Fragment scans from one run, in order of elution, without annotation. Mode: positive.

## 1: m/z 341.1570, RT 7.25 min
m/z 54.8920 intensidad 14
m/z 73.0380 intensidad 35
m/z 80.9501 intensidad 12
m/z 91.0130 intensidad 39
m/z 99.0500 intensidad 100
m/z 104.9491 intensidad 8
m/z 123.0360 intensidad 6
m/z 193.0490 intensidad 6
m/z 204.9510 intensidad 13
m/z 208.9521 intensidad 9
m/z 224.9341 intensidad 6
m/z 272.9041 intensidad 17
m/z 283.1250 intensidad 8
m/z 324.9560 intensidad 18

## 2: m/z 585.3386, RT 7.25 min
m/z 102.0331 intensidad 19
m/z 166.0680 intensidad 4
m/z 184.0750 intensidad 10
m/z 202.0820 intensidad 25
m/z 216.1911 intensidad 22
m/z 284.1180 intensidad 20
m/z 324.2550 intensidad 22
m/z 328.1400 intensidad 5
m/z 331.1500 intensidad 5
m/z 371.1801 intensidad 100
m/z 385.2680 intensidad 11
m/z 397.2720 intensidad 6
m/z 467.2730 intensidad 4
m/z 485.2851 intensidad 6

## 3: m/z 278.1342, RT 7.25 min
m/z 57.9731 intensidad 24
m/z 80.9821 intensidad 22
m/z 123.1250 intensidad 25
m/z 149.9790 intensidad 12
m/z 158.9891 intensidad 11
m/z 163.8711 intensidad 17
m/z 171.1281 intensidad 19
m/z 204.0490 intensidad 90
m/z 206.1161 intensidad 36
m/z 209.9150 intensidad 19
m/z 216.2520 intensidad 10
m/z 222.0310 intensidad 100
m/z 235.9410 intensidad 13
m/z 258.0450 intensidad 12

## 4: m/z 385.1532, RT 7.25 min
m/z 80.9511 intensidad 36
m/z 90.9840 intensidad 19
m/z 134.9810 intensidad 100
m/z 143.0240 intensidad 18
m/z 148.9940 intensidad 21
m/z 182.9351 intensidad 18
m/z 191.0220 intensidad 19
m/z 223.1310 intensidad 23
m/z 225.0230 intensidad 35
m/z 226.9610 intensidad 43
m/z 241.0210 intensidad 26
m/z 255.1040 intensidad 23
m/z 270.9620 intensidad 27
m/z 329.0001 intensidad 25

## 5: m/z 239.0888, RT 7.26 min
m/z 56.9031 intensidad 10
m/z 73.0330 intensidad 38
m/z 81.0050 intensidad 8
m/z 88.9950 intensidad 26
m/z 91.0210 intensidad 71
m/z 105.0441 intensidad 17
m/z 110.9840 intensidad 12
m/z 121.0830 intensidad 8
m/z 123.0790 intensidad 15
m/z 133.0520 intensidad 10
m/z 163.0150 intensidad 8
m/z 179.1680 intensidad 8
m/z 193.0891 intensidad 8
m/z 221.1440 intensidad 100

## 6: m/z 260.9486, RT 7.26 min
m/z 62.9410 intensidad 6
m/z 64.9450 intensidad 4
m/z 80.9380 intensidad 92
m/z 82.9991 intensidad 10
m/z 105.0650 intensidad 4
m/z 120.1431 intensidad 4
m/z 135.0430 intensidad 100
m/z 144.8430 intensidad 4
m/z 149.0380 intensidad 4
m/z 176.7850 intensidad 3
m/z 203.0580 intensidad 15
m/z 218.9500 intensidad 6
m/z 220.9350 intensidad 7
m/z 243.2620 intensidad 5

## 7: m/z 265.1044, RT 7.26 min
m/z 56.9660 intensidad 9
m/z 80.9260 intensidad 100
m/z 82.9690 intensidad 9
m/z 98.9420 intensidad 12
m/z 102.1011 intensidad 24
m/z 123.1050 intensidad 11
m/z 128.8700 intensidad 22
m/z 134.9910 intensidad 16
m/z 145.0260 intensidad 26
m/z 158.9290 intensidad 15
m/z 184.1711 intensidad 10
m/z 202.0060 intensidad 9
m/z 205.0480 intensidad 12
m/z 222.9890 intensidad 12

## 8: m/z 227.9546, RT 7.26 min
m/z 54.9000 intensidad 64
m/z 56.0041 intensidad 25
m/z 83.0900 intensidad 25
m/z 84.1050 intensidad 41
m/z 85.0120 intensidad 11
m/z 90.9741 intensidad 100
m/z 91.9601 intensidad 60
m/z 98.9401 intensidad 20
m/z 110.1010 intensidad 8
m/z 127.9570 intensidad 8
m/z 144.9520 intensidad 22
m/z 200.1290 intensidad 27
m/z 210.1110 intensidad 13
m/z 218.0711 intensidad 8

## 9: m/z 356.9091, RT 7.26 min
m/z 81.0410 intensidad 50
m/z 91.0260 intensidad 100
m/z 104.9751 intensidad 39
m/z 123.0740 intensidad 38
m/z 143.0941 intensidad 81
m/z 158.9861 intensidad 35
m/z 162.9890 intensidad 20
m/z 202.0600 intensidad 29
m/z 216.0880 intensidad 59
m/z 220.9430 intensidad 100
m/z 240.9050 intensidad 24
m/z 250.1080 intensidad 32
m/z 288.9580 intensidad 33
m/z 299.0540 intensidad 19

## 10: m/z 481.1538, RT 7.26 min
m/z 82.8730 intensidad 43
m/z 90.8980 intensidad 49
m/z 135.0190 intensidad 19
m/z 150.9320 intensidad 14
m/z 158.8370 intensidad 43
m/z 208.9120 intensidad 38
m/z 216.8870 intensidad 100
m/z 218.9160 intensidad 92
m/z 226.9800 intensidad 50
m/z 276.9980 intensidad 23
m/z 287.0480 intensidad 26
m/z 314.9260 intensidad 17
m/z 345.0510 intensidad 18
m/z 362.8620 intensidad 18

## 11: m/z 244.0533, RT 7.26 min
m/z 54.9751 intensidad 39
m/z 69.0430 intensidad 14
m/z 83.0880 intensidad 57
m/z 85.0021 intensidad 62
m/z 87.0561 intensidad 46
m/z 101.0770 intensidad 14
m/z 102.1411 intensidad 37
m/z 103.0730 intensidad 25
m/z 144.0840 intensidad 100
m/z 159.9590 intensidad 24
m/z 164.0730 intensidad 19
m/z 169.9991 intensidad 14
m/z 176.0470 intensidad 16
m/z 226.1000 intensidad 26

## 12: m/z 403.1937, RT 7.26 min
m/z 80.9230 intensidad 50
m/z 90.9950 intensidad 34
m/z 99.0841 intensidad 45
m/z 122.9700 intensidad 34
m/z 149.0480 intensidad 39
m/z 221.0641 intensidad 34
m/z 222.0531 intensidad 45
m/z 225.0590 intensidad 94
m/z 226.0381 intensidad 100
m/z 239.0320 intensidad 65
m/z 240.0211 intensidad 64
m/z 295.0760 intensidad 35
m/z 296.1310 intensidad 67
m/z 300.0240 intensidad 35

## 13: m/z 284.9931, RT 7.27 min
m/z 62.9531 intensidad 3
m/z 80.9420 intensidad 100
m/z 82.9631 intensidad 2
m/z 84.1011 intensidad 4
m/z 90.9710 intensidad 32
m/z 123.0621 intensidad 4
m/z 135.0340 intensidad 2
m/z 148.9451 intensidad 13
m/z 158.8980 intensidad 5
m/z 202.0590 intensidad 3
m/z 217.0260 intensidad 5
m/z 224.8690 intensidad 3
m/z 242.9081 intensidad 3
m/z 268.9240 intensidad 4

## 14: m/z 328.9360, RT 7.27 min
m/z 82.9000 intensidad 14
m/z 99.0011 intensidad 54
m/z 104.9900 intensidad 11
m/z 123.0400 intensidad 18
m/z 135.0361 intensidad 100
m/z 144.9840 intensidad 13
m/z 162.9171 intensidad 17
m/z 183.0380 intensidad 11
m/z 202.1120 intensidad 13
m/z 203.0161 intensidad 75
m/z 220.9400 intensidad 10
m/z 242.9840 intensidad 13
m/z 255.2090 intensidad 20
m/z 270.9231 intensidad 35

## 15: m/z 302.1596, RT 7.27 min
m/z 57.9060 intensidad 10
m/z 61.9901 intensidad 8
m/z 80.9890 intensidad 12
m/z 84.0250 intensidad 4
m/z 85.0021 intensidad 3
m/z 86.0660 intensidad 6
m/z 98.9781 intensidad 20
m/z 102.1080 intensidad 100
m/z 123.1370 intensidad 43
m/z 128.1270 intensidad 4
m/z 145.0271 intensidad 6
m/z 162.0020 intensidad 9
m/z 176.0170 intensidad 10
m/z 202.0590 intensidad 23

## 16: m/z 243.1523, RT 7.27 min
m/z 43.9350 intensidad 6
m/z 56.9771 intensidad 19
m/z 61.9850 intensidad 13
m/z 81.0701 intensidad 20
m/z 84.0990 intensidad 10
m/z 85.0161 intensidad 12
m/z 102.1011 intensidad 100
m/z 102.9030 intensidad 9
m/z 116.0200 intensidad 7
m/z 123.1030 intensidad 36
m/z 143.0350 intensidad 27
m/z 145.0701 intensidad 14
m/z 193.1691 intensidad 21
m/z 202.0450 intensidad 28

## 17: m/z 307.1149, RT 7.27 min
m/z 80.9070 intensidad 31
m/z 90.9690 intensidad 100
m/z 99.0640 intensidad 29
m/z 120.9390 intensidad 39
m/z 135.0220 intensidad 16
m/z 163.9940 intensidad 28
m/z 165.0190 intensidad 31
m/z 166.0390 intensidad 34
m/z 170.9330 intensidad 74
m/z 191.0401 intensidad 62
m/z 213.0150 intensidad 29
m/z 248.8580 intensidad 53
m/z 249.2380 intensidad 59
m/z 288.8980 intensidad 16

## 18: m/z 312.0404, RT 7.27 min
m/z 73.0620 intensidad 8
m/z 90.9950 intensidad 20
m/z 107.9550 intensidad 11
m/z 134.0820 intensidad 5
m/z 168.0410 intensidad 5
m/z 176.0950 intensidad 100
m/z 190.1190 intensidad 7
m/z 221.0980 intensidad 21
m/z 222.0260 intensidad 30
m/z 224.8871 intensidad 8
m/z 226.0360 intensidad 18
m/z 239.0101 intensidad 14
m/z 240.0280 intensidad 36
m/z 264.1880 intensidad 22

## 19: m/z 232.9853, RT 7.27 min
m/z 54.9831 intensidad 26
m/z 56.9290 intensidad 40
m/z 62.9060 intensidad 22
m/z 80.9990 intensidad 26
m/z 82.9211 intensidad 28
m/z 96.8580 intensidad 99
m/z 104.9331 intensidad 100
m/z 133.1660 intensidad 29
m/z 152.9911 intensidad 39
m/z 158.8870 intensidad 29
m/z 163.0250 intensidad 22
m/z 175.1040 intensidad 23
m/z 187.0430 intensidad 35
m/z 215.1140 intensidad 74

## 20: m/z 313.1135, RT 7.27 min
m/z 56.9571 intensidad 2
m/z 80.9310 intensidad 5
m/z 91.0171 intensidad 100
m/z 99.0650 intensidad 8
m/z 148.9350 intensidad 45
m/z 177.0160 intensidad 3
m/z 181.1240 intensidad 3
m/z 224.9990 intensidad 7
m/z 227.0350 intensidad 2
m/z 241.0880 intensidad 2
m/z 244.9371 intensidad 6
m/z 255.0311 intensidad 4

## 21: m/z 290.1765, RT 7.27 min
m/z 80.9700 intensidad 45
m/z 84.1001 intensidad 16
m/z 91.0091 intensidad 17
m/z 102.0380 intensidad 41
m/z 123.1000 intensidad 48
m/z 143.0990 intensidad 18
m/z 145.0550 intensidad 20
m/z 148.0491 intensidad 97
m/z 148.9890 intensidad 100
m/z 164.0780 intensidad 27
m/z 166.0390 intensidad 70
m/z 167.0390 intensidad 49
m/z 168.1010 intensidad 76
m/z 202.0820 intensidad 69

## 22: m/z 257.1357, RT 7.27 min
m/z 56.9111 intensidad 21
m/z 80.9940 intensidad 100
m/z 82.8910 intensidad 37
m/z 102.0060 intensidad 30
m/z 121.0811 intensidad 20
m/z 123.0980 intensidad 19
m/z 140.8700 intensidad 12
m/z 142.1841 intensidad 9
m/z 143.1011 intensidad 8
m/z 145.0410 intensidad 11
m/z 193.0370 intensidad 12
m/z 199.1471 intensidad 10
m/z 202.1060 intensidad 8
m/z 239.0621 intensidad 9

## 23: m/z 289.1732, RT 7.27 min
m/z 80.9590 intensidad 3
m/z 88.0020 intensidad 3
m/z 90.9641 intensidad 34
m/z 99.0720 intensidad 2
m/z 104.9871 intensidad 3
m/z 148.0441 intensidad 100
m/z 166.0600 intensidad 68
m/z 168.9300 intensidad 3
m/z 220.9030 intensidad 6
m/z 229.0220 intensidad 2
m/z 230.9991 intensidad 2

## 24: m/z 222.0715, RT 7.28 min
m/z 72.9700 intensidad 32
m/z 74.0451 intensidad 22
m/z 80.9100 intensidad 4
m/z 91.0451 intensidad 34
m/z 92.0051 intensidad 25
m/z 96.0051 intensidad 3
m/z 100.1040 intensidad 5
m/z 163.9601 intensidad 4
m/z 166.0340 intensidad 4
m/z 174.1180 intensidad 3
m/z 202.0790 intensidad 2
m/z 204.0571 intensidad 100

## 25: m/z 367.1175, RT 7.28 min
m/z 80.9170 intensidad 53
m/z 90.9621 intensidad 46
m/z 104.9540 intensidad 76
m/z 134.9940 intensidad 25
m/z 162.9560 intensidad 36
m/z 191.0250 intensidad 32
m/z 203.1080 intensidad 25
m/z 226.0810 intensidad 54
m/z 230.9830 intensidad 37
m/z 240.9241 intensidad 37
m/z 243.9830 intensidad 100
m/z 248.8701 intensidad 35
m/z 270.9640 intensidad 21
m/z 309.0950 intensidad 16

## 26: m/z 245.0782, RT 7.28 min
m/z 64.9440 intensidad 33
m/z 80.9811 intensidad 38
m/z 84.0220 intensidad 57
m/z 84.9071 intensidad 23
m/z 99.0530 intensidad 23
m/z 102.0100 intensidad 47
m/z 125.9970 intensidad 43
m/z 144.0881 intensidad 35
m/z 145.0220 intensidad 100
m/z 162.9540 intensidad 23
m/z 202.0231 intensidad 35
m/z 204.0210 intensidad 28
m/z 216.9770 intensidad 21
m/z 227.1140 intensidad 35

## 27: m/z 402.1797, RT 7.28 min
m/z 80.9301 intensidad 50
m/z 91.0240 intensidad 30
m/z 99.0041 intensidad 41
m/z 123.0561 intensidad 36
m/z 148.9870 intensidad 36
m/z 221.0650 intensidad 38
m/z 222.1070 intensidad 54
m/z 225.0360 intensidad 100
m/z 226.0170 intensidad 97
m/z 239.0520 intensidad 57
m/z 240.0560 intensidad 62
m/z 295.0921 intensidad 30
m/z 296.1220 intensidad 82
m/z 299.9951 intensidad 44

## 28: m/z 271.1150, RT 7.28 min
m/z 62.9210 intensidad 3
m/z 80.9881 intensidad 11
m/z 82.9820 intensidad 6
m/z 90.9900 intensidad 5
m/z 104.9680 intensidad 41
m/z 116.9721 intensidad 6
m/z 123.1160 intensidad 7
m/z 135.0141 intensidad 100
m/z 144.9811 intensidad 6
m/z 202.9220 intensidad 11
m/z 213.0600 intensidad 4
m/z 220.8840 intensidad 4
m/z 228.8681 intensidad 3
m/z 242.9970 intensidad 6

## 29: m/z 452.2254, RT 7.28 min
m/z 84.0050 intensidad 7
m/z 123.1081 intensidad 12
m/z 166.1270 intensidad 22
m/z 184.0600 intensidad 6
m/z 199.9570 intensidad 6
m/z 209.9820 intensidad 6
m/z 248.0230 intensidad 11
m/z 298.2380 intensidad 100
m/z 315.9850 intensidad 8
m/z 344.8990 intensidad 6
m/z 383.7931 intensidad 6
m/z 392.2910 intensidad 5
m/z 402.2880 intensidad 5
m/z 434.1380 intensidad 10

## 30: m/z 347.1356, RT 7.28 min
m/z 82.9410 intensidad 59
m/z 90.9490 intensidad 85
m/z 102.1220 intensidad 100
m/z 103.0400 intensidad 32
m/z 123.1300 intensidad 21
m/z 142.9361 intensidad 24
m/z 158.9730 intensidad 19
m/z 210.9430 intensidad 31
m/z 221.0230 intensidad 29
m/z 231.0480 intensidad 20
m/z 246.1311 intensidad 29
m/z 247.1770 intensidad 45
m/z 278.9480 intensidad 44
m/z 289.0050 intensidad 32

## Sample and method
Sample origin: Homo sapiens
Mass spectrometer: Orbitrap Eclipse
Sample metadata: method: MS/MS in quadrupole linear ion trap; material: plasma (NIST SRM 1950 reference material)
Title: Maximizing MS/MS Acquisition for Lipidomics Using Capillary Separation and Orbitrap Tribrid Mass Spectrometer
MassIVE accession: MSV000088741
